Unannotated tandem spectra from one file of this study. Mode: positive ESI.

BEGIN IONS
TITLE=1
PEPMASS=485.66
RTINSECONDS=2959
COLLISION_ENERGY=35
485.65 634
480.90 171
479.08 195
477.93 166
477.05 312
476.14 999
474.52 283
473.55 307
471.72 139
470.81 197
469.94 257
469.31 204
467.93 373
466.90 440
459.74 349
456.77 151
442.97 250
441.84 250
440.82 347
429.09 139
428.24 126
427.07 117
425.27 122
421.79 146
420.92 121
417.82 192
411.80 553
395.83 442
END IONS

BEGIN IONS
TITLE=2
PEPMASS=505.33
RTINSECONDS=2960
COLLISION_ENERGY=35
496.38 858
495.67 688
494.78 464
493.70 351
492.48 427
490.33 479
489.29 460
488.34 321
486.96 999
484.97 198
479.67 383
478.72 296
462.80 299
461.81 285
460.90 411
453.11 241
451.44 485
449.09 187
447.15 413
443.41 226
435.72 505
433.76 451
432.86 246
431.92 230
430.85 204
417.75 208
415.91 243
376.92 181
END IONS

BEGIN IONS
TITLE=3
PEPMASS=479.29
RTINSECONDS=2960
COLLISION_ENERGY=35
478.89 274
472.41 131
471.21 159
470.45 223
469.77 198
467.01 391
464.23 165
463.02 115
462.17 209
461.00 336
453.59 286
452.72 140
452.06 191
451.22 129
438.03 153
436.66 120
435.75 709
434.73 999
425.79 270
424.55 128
422.58 160
408.99 148
407.44 735
406.78 218
405.97 136
404.88 127
389.91 396
388.64 133
END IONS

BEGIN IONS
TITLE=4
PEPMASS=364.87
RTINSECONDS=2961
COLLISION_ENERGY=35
365.09 601
361.96 733
359.12 497
356.70 186
355.81 184
355.01 473
353.21 330
351.44 239
349.90 200
348.12 213
347.02 465
346.15 217
341.81 292
339.73 255
338.60 879
337.37 234
336.28 258
324.03 209
322.94 375
321.94 634
320.80 999
320.02 344
307.03 275
294.64 363
292.86 406
277.76 245
276.61 356
212.92 181
END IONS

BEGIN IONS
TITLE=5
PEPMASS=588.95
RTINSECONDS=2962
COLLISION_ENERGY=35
588.69 429
583.20 228
579.99 999
579.07 267
577.94 320
576.72 419
573.76 267
572.70 573
571.26 398
570.52 559
569.70 339
562.60 308
560.74 177
547.81 179
545.74 216
544.74 509
531.62 196
529.53 196
528.75 294
525.36 232
524.31 252
522.77 322
516.61 186
478.37 155
473.27 232
464.53 153
460.22 150
329.35 157
END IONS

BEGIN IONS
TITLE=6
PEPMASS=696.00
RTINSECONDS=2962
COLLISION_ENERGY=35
695.84 60
687.97 61
687.30 92
686.54 999
684.27 153
683.42 143
681.98 104
680.43 83
679.68 73
678.60 46
677.57 188
675.31 85
669.94 53
652.90 69
651.90 176
638.44 63
637.13 67
635.90 57
632.02 74
630.46 71
627.91 52
626.65 66
623.72 124
621.69 96
609.83 69
608.63 43
588.32 64
574.27 48
END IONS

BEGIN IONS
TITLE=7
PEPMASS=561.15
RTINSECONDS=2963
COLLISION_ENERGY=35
560.84 119
552.49 523
551.81 999
550.63 186
548.62 350
546.09 210
544.36 266
543.33 554
542.66 534
534.63 211
519.62 99
518.97 132
517.76 94
516.63 264
503.31 229
502.07 200
500.87 160
499.59 116
496.84 133
494.96 222
494.06 141
490.63 117
488.85 109
487.82 122
486.71 207
477.22 116
470.81 99
446.07 173
END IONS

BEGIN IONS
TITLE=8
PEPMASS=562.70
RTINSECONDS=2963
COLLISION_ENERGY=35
556.85 131
555.13 73
554.15 360
553.39 999
552.67 108
550.84 275
549.99 94
548.61 138
547.47 99
546.17 222
544.82 316
543.98 252
536.68 72
521.51 88
520.40 75
519.02 223
518.07 202
504.46 96
502.18 80
500.99 94
500.06 160
498.50 72
497.69 75
495.69 104
493.73 73
489.02 80
487.92 93
478.20 100
END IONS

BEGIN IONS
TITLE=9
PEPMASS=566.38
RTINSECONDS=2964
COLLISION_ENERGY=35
557.92 324
557.20 999
555.14 545
553.98 291
550.97 275
549.48 232
548.28 981
540.64 348
537.85 201
524.89 358
522.87 354
521.96 426
510.46 282
508.91 662
505.62 193
504.39 253
502.26 190
494.82 285
493.89 193
492.98 272
491.73 203
475.77 314
473.67 333
458.02 185
438.88 216
436.76 209
422.78 208
408.83 353
END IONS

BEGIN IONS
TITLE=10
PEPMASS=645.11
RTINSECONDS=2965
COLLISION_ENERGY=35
644.84 154
639.55 140
636.61 374
635.66 999
634.93 180
634.03 308
632.65 228
631.59 211
630.71 187
629.04 192
628.19 198
626.92 364
625.31 131
618.48 203
590.61 256
588.39 334
587.65 170
585.34 298
581.41 173
577.79 217
576.17 258
575.56 218
572.71 240
572.01 796
570.62 133
556.26 157
509.94 205
473.52 243
END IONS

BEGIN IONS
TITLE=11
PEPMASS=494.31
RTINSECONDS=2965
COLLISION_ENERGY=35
486.57 62
485.61 87
484.85 102
484.22 270
482.69 81
481.64 136
480.08 68
479.07 89
478.23 79
476.03 190
467.81 106
466.20 75
452.84 143
452.02 229
450.88 144
449.84 250
439.57 123
438.82 61
436.85 67
435.75 121
434.68 999
422.70 199
421.77 262
420.96 187
419.91 67
403.68 163
384.88 65
332.76 101
END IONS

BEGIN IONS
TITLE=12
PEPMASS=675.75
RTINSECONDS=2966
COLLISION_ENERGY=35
666.22 999
665.58 159
664.72 114
662.82 73
661.85 842
660.90 98
659.76 107
658.60 125
657.45 944
656.82 148
656.09 79
633.45 894
630.94 211
616.20 142
615.45 75
611.55 185
610.72 168
608.13 117
606.15 78
603.56 99
602.44 74
584.62 78
528.56 133
460.20 176
353.23 139
345.27 130
274.29 259
239.89 82
END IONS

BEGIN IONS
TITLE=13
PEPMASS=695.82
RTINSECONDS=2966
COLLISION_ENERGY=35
687.68 49
686.09 999
683.64 52
679.37 76
677.24 114
675.83 41
631.46 45
588.38 47
473.58 56
END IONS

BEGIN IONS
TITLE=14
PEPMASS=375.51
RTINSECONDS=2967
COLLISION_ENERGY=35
375.72 222
372.07 373
369.84 308
368.96 211
366.42 231
365.75 254
365.04 179
364.40 241
363.52 183
362.73 179
359.94 178
358.14 292
356.92 586
351.68 465
349.79 360
348.75 268
348.05 217
333.90 196
331.90 999
330.72 919
320.47 200
319.56 178
303.89 198
302.98 178
300.94 185
264.68 522
247.98 281
246.81 471
END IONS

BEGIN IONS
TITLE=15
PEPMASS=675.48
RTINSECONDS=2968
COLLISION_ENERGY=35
666.23 805
665.41 202
662.42 132
661.74 650
660.99 444
659.71 91
658.89 167
657.53 928
656.81 508
655.07 97
633.59 999
632.71 174
631.73 140
630.47 169
615.71 92
614.85 136
611.60 156
610.68 321
609.58 86
608.15 146
606.10 146
604.20 117
602.01 132
460.38 195
353.19 153
345.42 155
274.21 291
240.15 93
END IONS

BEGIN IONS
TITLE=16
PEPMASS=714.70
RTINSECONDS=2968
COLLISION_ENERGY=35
706.25 218
705.59 528
703.39 663
701.54 262
700.27 135
698.42 147
697.26 291
696.12 151
670.72 141
645.29 169
641.68 128
640.88 146
639.81 232
623.75 170
595.19 141
594.22 424
588.49 999
566.55 167
510.06 174
497.31 267
473.42 622
460.31 115
410.21 626
382.22 399
303.25 169
297.11 529
280.06 251
252.13 202
END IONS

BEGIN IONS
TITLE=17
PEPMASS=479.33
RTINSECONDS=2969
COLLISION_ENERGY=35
469.91 340
468.57 86
467.50 269
466.78 66
465.29 68
464.53 59
462.07 80
461.07 136
453.71 143
452.62 102
451.96 65
439.47 75
437.64 69
435.68 489
434.71 999
425.69 170
424.91 59
420.91 249
412.75 69
411.71 75
407.48 483
406.80 111
405.86 75
389.80 257
369.89 88
340.77 58
284.27 63
275.30 57
END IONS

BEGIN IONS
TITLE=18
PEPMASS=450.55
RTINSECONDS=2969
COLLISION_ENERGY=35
450.89 284
445.39 239
441.90 690
441.11 413
440.06 392
438.96 283
437.98 330
436.63 206
435.55 201
434.56 378
433.45 328
431.86 375
424.74 999
423.86 542
422.77 279
421.73 292
408.02 299
406.80 848
405.69 448
380.96 210
380.11 221
378.91 278
377.97 243
377.21 269
362.88 559
362.08 256
359.75 476
345.97 242
END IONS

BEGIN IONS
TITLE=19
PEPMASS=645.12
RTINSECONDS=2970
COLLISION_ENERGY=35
645.29 145
641.98 147
636.53 434
635.56 261
633.66 214
632.79 173
630.91 155
630.07 270
629.17 164
627.40 336
626.63 396
625.06 178
619.02 200
603.59 214
601.33 179
600.10 232
585.90 264
584.32 264
583.25 341
581.13 192
576.44 281
575.54 999
573.26 164
572.10 225
571.06 269
563.36 135
460.43 176
353.25 255
END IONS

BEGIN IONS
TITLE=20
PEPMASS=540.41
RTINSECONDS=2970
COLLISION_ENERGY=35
540.49 244
531.57 486
530.82 372
529.71 999
529.07 228
528.07 482
525.99 639
524.71 393
523.40 279
522.61 339
521.83 444
496.77 240
495.74 355
480.06 582
478.94 214
476.08 234
474.12 882
470.31 239
468.01 630
467.03 229
460.49 430
456.43 829
450.60 886
432.50 226
422.27 248
345.40 238
274.23 828
230.80 231
END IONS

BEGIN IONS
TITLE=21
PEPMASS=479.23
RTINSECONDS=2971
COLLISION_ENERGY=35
478.86 103
470.50 76
469.59 106
468.68 53
467.49 282
466.80 126
464.34 65
463.24 83
462.00 55
461.05 113
452.68 73
451.95 62
439.31 170
437.93 48
435.84 275
434.90 999
434.25 63
425.52 206
423.59 51
421.46 53
420.71 216
417.33 85
412.41 52
407.47 350
406.27 88
389.85 160
340.65 75
284.19 65
END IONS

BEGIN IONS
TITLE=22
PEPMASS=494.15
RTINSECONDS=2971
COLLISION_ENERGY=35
486.53 77
484.86 221
484.04 206
482.51 71
481.76 85
479.01 131
478.15 71
476.11 187
475.33 118
473.41 85
468.70 69
467.83 73
452.66 260
451.82 118
450.85 144
449.86 344
448.96 78
439.57 202
438.76 108
435.85 76
434.82 999
428.74 75
422.80 117
421.74 364
420.92 111
419.98 87
403.87 192
332.90 112
END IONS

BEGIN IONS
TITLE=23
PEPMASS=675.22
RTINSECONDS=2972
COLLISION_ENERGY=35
666.08 830
665.28 434
663.96 126
663.05 180
662.13 173
661.06 755
660.07 406
658.96 111
658.24 101
657.28 713
656.46 400
633.47 999
632.73 714
631.20 189
630.46 100
615.60 225
614.39 105
611.37 221
610.61 422
609.48 140
606.62 210
603.63 186
601.86 140
600.32 181
584.88 174
556.37 111
345.40 188
274.25 258
END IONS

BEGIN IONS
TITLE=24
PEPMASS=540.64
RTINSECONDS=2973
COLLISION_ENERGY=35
540.47 528
535.78 244
532.12 284
531.23 510
528.97 999
527.91 416
526.89 213
525.75 308
524.89 863
523.56 215
522.67 667
515.19 289
498.99 465
497.95 272
497.08 313
496.19 307
482.21 207
481.07 210
478.28 229
474.00 223
468.02 243
467.28 218
466.55 263
465.62 268
461.56 253
460.41 275
451.56 302
274.14 222
END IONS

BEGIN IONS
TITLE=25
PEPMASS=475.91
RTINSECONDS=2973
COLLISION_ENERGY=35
476.09 194
470.84 224
469.69 275
468.45 228
467.32 615
466.56 999
465.33 494
463.67 506
462.26 220
461.16 316
459.53 324
458.20 580
457.30 514
456.37 237
455.37 238
450.69 350
448.82 199
447.85 261
436.26 290
433.65 234
432.62 301
431.54 646
419.89 235
403.82 262
356.83 298
329.43 202
313.74 495
216.05 207
END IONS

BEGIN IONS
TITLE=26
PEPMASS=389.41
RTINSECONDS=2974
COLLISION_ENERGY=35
385.89 245
384.52 208
383.53 354
381.75 461
380.80 424
379.78 481
378.73 322
377.72 175
377.04 213
372.08 218
371.12 455
366.76 239
365.82 217
364.86 164
363.82 999
362.95 429
361.89 270
360.96 197
345.90 666
344.89 494
344.24 240
331.13 165
319.78 282
317.92 234
301.85 193
278.51 261
260.91 223
250.20 371
END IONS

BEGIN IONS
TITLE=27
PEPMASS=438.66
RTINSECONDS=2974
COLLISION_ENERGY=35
438.87 528
432.52 281
430.29 519
429.00 987
424.43 343
421.44 454
420.32 814
418.97 391
413.37 247
412.51 933
411.18 431
410.07 437
401.13 272
395.92 354
394.88 648
393.93 561
393.08 260
383.88 412
381.87 257
379.95 289
378.95 390
368.81 498
366.84 999
365.86 468
364.92 264
361.43 280
348.79 704
347.82 378
END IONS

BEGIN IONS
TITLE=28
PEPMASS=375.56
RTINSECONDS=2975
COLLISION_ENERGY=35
375.93 366
374.00 245
372.82 310
371.77 331
369.71 465
368.70 261
366.73 354
365.93 553
364.57 418
363.60 386
360.31 218
357.97 459
356.90 984
351.80 463
349.80 500
348.76 387
347.91 204
346.99 230
334.94 212
333.84 320
333.13 310
331.94 961
330.82 999
303.92 299
286.99 202
264.67 734
248.02 225
246.65 749
END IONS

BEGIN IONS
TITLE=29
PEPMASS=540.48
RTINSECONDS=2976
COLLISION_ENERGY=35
530.96 570
530.06 323
529.27 242
528.41 999
527.20 265
525.24 549
524.07 227
523.12 520
522.15 904
520.24 404
514.40 280
512.95 482
511.71 214
497.76 255
496.56 533
483.70 298
482.78 307
481.60 230
480.04 560
474.20 230
472.61 204
468.59 338
467.55 334
465.57 473
457.66 206
452.03 225
447.89 257
427.92 329
END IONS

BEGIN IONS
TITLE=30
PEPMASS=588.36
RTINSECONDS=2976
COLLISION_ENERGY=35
582.54 396
581.00 390
579.78 999
579.07 926
576.92 342
575.94 450
574.63 435
572.80 897
571.70 574
570.64 495
569.96 691
568.70 325
563.70 284
562.62 377
546.88 375
545.64 699
544.85 540
544.05 377
543.35 556
531.59 312
528.30 375
525.66 291
524.10 308
515.83 309
515.13 618
508.95 454
499.00 300
460.34 462
END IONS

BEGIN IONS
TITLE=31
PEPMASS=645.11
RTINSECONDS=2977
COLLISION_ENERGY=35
636.36 890
635.19 371
633.43 708
631.20 260
630.23 389
629.25 264
628.28 229
626.93 999
626.10 275
625.01 509
618.77 234
603.44 203
602.61 313
601.71 449
600.96 319
593.90 185
589.07 299
585.86 345
582.50 186
576.46 249
575.47 981
573.66 459
572.34 324
571.53 696
555.35 245
518.19 189
353.11 444
274.16 193
END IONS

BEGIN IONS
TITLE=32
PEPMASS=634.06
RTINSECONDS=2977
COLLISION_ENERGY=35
634.00 249
625.19 638
624.23 999
622.68 244
622.05 399
619.52 414
618.33 273
617.45 247
616.28 765
615.53 514
614.10 274
608.56 206
607.63 150
591.69 195
589.67 364
578.48 197
576.31 235
572.32 424
569.69 220
566.72 166
563.12 212
561.81 155
560.76 161
558.53 154
476.54 337
468.32 181
408.09 174
313.97 305
END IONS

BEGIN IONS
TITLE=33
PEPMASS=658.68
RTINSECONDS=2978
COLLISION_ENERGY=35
654.72 274
650.07 841
649.14 997
647.85 320
646.95 699
646.04 999
642.61 486
641.88 356
641.04 575
640.16 876
639.12 461
632.11 337
623.96 293
615.17 270
614.31 363
603.53 315
602.56 280
601.60 316
600.54 261
597.12 302
596.37 321
593.04 432
590.64 554
585.47 477
569.20 302
530.33 628
416.34 450
345.33 395
END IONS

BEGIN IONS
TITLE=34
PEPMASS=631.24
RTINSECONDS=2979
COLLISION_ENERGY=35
621.59 138
618.95 59
617.34 42
613.56 119
612.89 390
575.55 999
574.94 86
558.39 64
557.21 121
555.08 425
537.17 381
502.37 263
460.46 523
440.38 268
422.19 85
371.20 78
353.17 532
345.32 511
325.13 163
274.33 188
258.07 97
240.01 217
END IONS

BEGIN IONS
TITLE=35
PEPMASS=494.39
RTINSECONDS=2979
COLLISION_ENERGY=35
487.67 91
485.47 150
484.85 177
484.14 284
482.75 105
479.38 154
478.40 109
476.05 262
474.03 78
468.49 77
453.33 80
452.47 249
451.74 124
450.82 118
449.78 339
440.54 78
439.66 124
438.74 73
437.66 77
435.90 137
434.86 999
422.66 205
421.50 211
420.78 113
419.78 75
404.81 72
403.80 120
332.95 82
END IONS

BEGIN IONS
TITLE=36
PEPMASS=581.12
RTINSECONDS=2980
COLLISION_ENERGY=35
571.88 93
569.24 150
568.08 44
566.48 240
558.92 44
558.22 65
516.25 55
508.79 180
500.99 999
462.35 58
461.33 102
456.71 190
387.70 87
329.18 86
294.71 52
END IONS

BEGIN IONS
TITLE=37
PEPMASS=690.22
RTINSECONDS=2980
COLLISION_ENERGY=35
681.84 196
680.84 999
677.05 355
675.79 222
674.66 511
673.86 361
672.35 838
671.41 527
670.61 225
647.66 173
645.59 165
639.93 226
634.41 171
629.77 230
628.06 331
627.28 182
624.16 485
617.78 433
613.15 184
597.35 171
573.74 223
569.63 180
567.56 299
557.89 222
490.29 239
461.37 610
460.32 530
441.21 176
END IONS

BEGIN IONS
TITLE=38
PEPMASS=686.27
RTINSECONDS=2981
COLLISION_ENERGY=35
677.87 190
677.05 791
676.34 999
675.16 215
672.10 177
671.15 371
668.72 381
667.70 487
644.32 238
643.03 250
641.71 179
627.55 171
626.12 175
625.05 204
623.85 307
622.81 141
621.87 160
620.39 144
614.68 137
613.61 317
611.86 321
608.57 142
595.91 221
593.86 146
557.19 177
555.22 157
473.52 126
460.37 137
END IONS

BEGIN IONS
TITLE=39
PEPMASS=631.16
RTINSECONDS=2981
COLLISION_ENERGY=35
622.32 66
621.55 118
620.39 65
618.50 62
615.39 40
612.95 413
610.86 78
575.38 999
566.58 58
558.42 46
557.45 102
555.41 476
554.78 116
537.15 394
502.39 350
490.51 80
460.39 510
440.23 305
422.24 97
371.23 77
353.20 519
345.29 499
325.24 135
274.13 163
258.06 45
240.15 213
END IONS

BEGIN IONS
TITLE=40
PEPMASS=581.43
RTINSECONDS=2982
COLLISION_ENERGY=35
572.00 42
569.24 209
566.61 167
558.54 103
508.84 111
501.05 999
461.18 100
457.01 143
387.99 125
329.34 77
294.78 49
END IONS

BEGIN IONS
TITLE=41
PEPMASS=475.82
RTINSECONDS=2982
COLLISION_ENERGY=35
475.72 304
467.77 290
466.76 999
465.60 438
464.23 232
463.45 335
461.87 105
460.89 321
460.05 134
459.16 252
457.93 407
456.92 245
450.69 120
449.69 117
447.88 191
432.83 128
432.02 256
431.02 238
419.57 135
418.65 150
407.37 126
405.52 170
403.73 141
401.11 133
387.86 116
371.35 137
356.69 317
313.69 586
END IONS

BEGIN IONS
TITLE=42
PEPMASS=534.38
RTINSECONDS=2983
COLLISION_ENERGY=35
525.92 934
525.32 902
524.46 804
523.40 249
521.98 431
520.90 394
518.74 528
517.42 684
516.79 858
515.95 815
507.88 275
492.74 266
490.84 350
489.84 331
477.08 999
476.08 444
475.24 262
468.09 293
461.95 241
461.04 276
460.02 288
458.23 259
448.04 242
445.34 616
443.85 285
428.44 245
317.24 504
204.19 422
END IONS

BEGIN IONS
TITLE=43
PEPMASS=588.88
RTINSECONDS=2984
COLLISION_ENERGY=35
588.60 768
584.20 251
582.70 384
580.41 415
579.64 860
578.41 510
576.62 514
574.67 296
574.01 501
573.23 575
571.36 677
570.38 999
568.89 275
562.79 292
562.17 388
545.72 299
544.13 472
534.67 200
528.63 233
525.13 510
519.70 319
518.34 312
516.16 274
514.80 215
495.70 207
479.30 206
460.20 324
330.32 201
END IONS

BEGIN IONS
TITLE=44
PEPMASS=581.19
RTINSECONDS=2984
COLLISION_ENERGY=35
569.33 151
566.53 139
558.49 115
509.04 115
501.08 999
491.85 40
462.31 69
461.20 83
457.24 84
456.63 63
452.44 48
387.72 96
329.32 73
294.76 53
END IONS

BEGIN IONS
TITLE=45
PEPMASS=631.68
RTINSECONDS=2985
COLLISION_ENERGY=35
622.13 64
613.60 146
612.97 222
576.52 48
575.41 999
558.42 43
557.41 81
556.23 55
555.16 317
538.33 58
537.25 277
502.49 278
461.41 62
460.48 299
440.29 216
422.27 79
371.18 51
353.14 374
345.36 311
325.20 137
274.38 143
258.17 51
240.03 127
END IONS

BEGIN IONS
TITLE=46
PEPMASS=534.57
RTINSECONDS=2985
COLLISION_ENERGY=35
526.47 134
525.38 995
523.05 142
522.30 115
521.47 141
519.52 209
518.26 104
517.16 999
516.10 257
508.69 80
492.79 102
490.55 100
477.03 224
476.26 488
473.35 77
462.82 82
459.18 166
449.21 80
446.44 80
445.24 372
441.23 91
419.53 178
400.17 184
382.01 87
345.09 152
317.33 407
231.02 103
204.14 361
END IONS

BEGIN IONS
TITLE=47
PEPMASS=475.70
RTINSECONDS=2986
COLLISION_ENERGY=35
475.62 438
469.05 381
467.56 458
466.57 999
465.59 855
464.63 290
463.65 286
462.93 366
461.23 201
460.49 255
459.41 255
457.92 320
456.95 534
455.90 245
450.77 172
448.01 350
432.00 578
431.09 213
419.68 252
418.86 186
417.89 224
410.37 180
403.07 176
401.90 253
401.08 170
360.14 177
356.75 206
313.75 240
END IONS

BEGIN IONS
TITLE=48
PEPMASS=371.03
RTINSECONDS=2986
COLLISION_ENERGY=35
370.68 999
368.15 152
367.39 167
365.72 287
364.95 290
362.92 215
361.81 374
361.03 438
359.74 194
358.89 508
356.79 139
356.10 168
354.03 155
353.11 613
352.17 291
347.73 223
346.88 146
344.84 314
343.82 168
342.77 291
335.61 152
329.58 186
327.00 325
326.33 163
314.88 208
299.04 179
298.12 146
244.90 260
END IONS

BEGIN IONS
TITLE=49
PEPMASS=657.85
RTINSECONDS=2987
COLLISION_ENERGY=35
657.96 470
648.99 354
648.23 999
646.76 250
645.46 315
643.78 172
642.73 531
641.26 416
640.35 432
639.20 539
638.25 186
631.56 469
621.46 180
613.38 274
601.96 284
599.50 163
597.99 193
587.73 160
586.26 425
585.02 178
583.76 370
581.05 236
570.96 175
564.92 239
545.36 257
537.46 217
501.62 210
416.17 176
END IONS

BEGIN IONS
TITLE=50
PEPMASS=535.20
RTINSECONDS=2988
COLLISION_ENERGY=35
527.07 206
526.10 771
525.28 681
523.04 249
522.32 194
521.06 134
519.45 107
518.50 252
517.17 999
509.39 125
508.42 135
491.75 109
491.08 106
490.05 131
477.25 579
476.27 495
473.89 97
462.02 103
460.87 117
459.33 155
448.03 119
445.51 347
419.15 124
400.11 179
345.11 148
317.27 396
230.85 137
204.09 415
END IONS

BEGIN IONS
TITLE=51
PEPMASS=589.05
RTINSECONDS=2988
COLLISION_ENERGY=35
588.81 245
585.11 185
580.47 618
579.48 648
578.07 310
577.11 160
576.35 445
573.97 347
573.20 357
572.23 170
571.21 999
570.21 542
563.66 168
562.69 460
545.34 372
544.57 247
531.99 196
531.04 155
529.93 199
528.55 197
527.61 205
526.11 279
522.51 342
516.99 464
515.97 240
514.87 226
501.00 175
499.13 159
END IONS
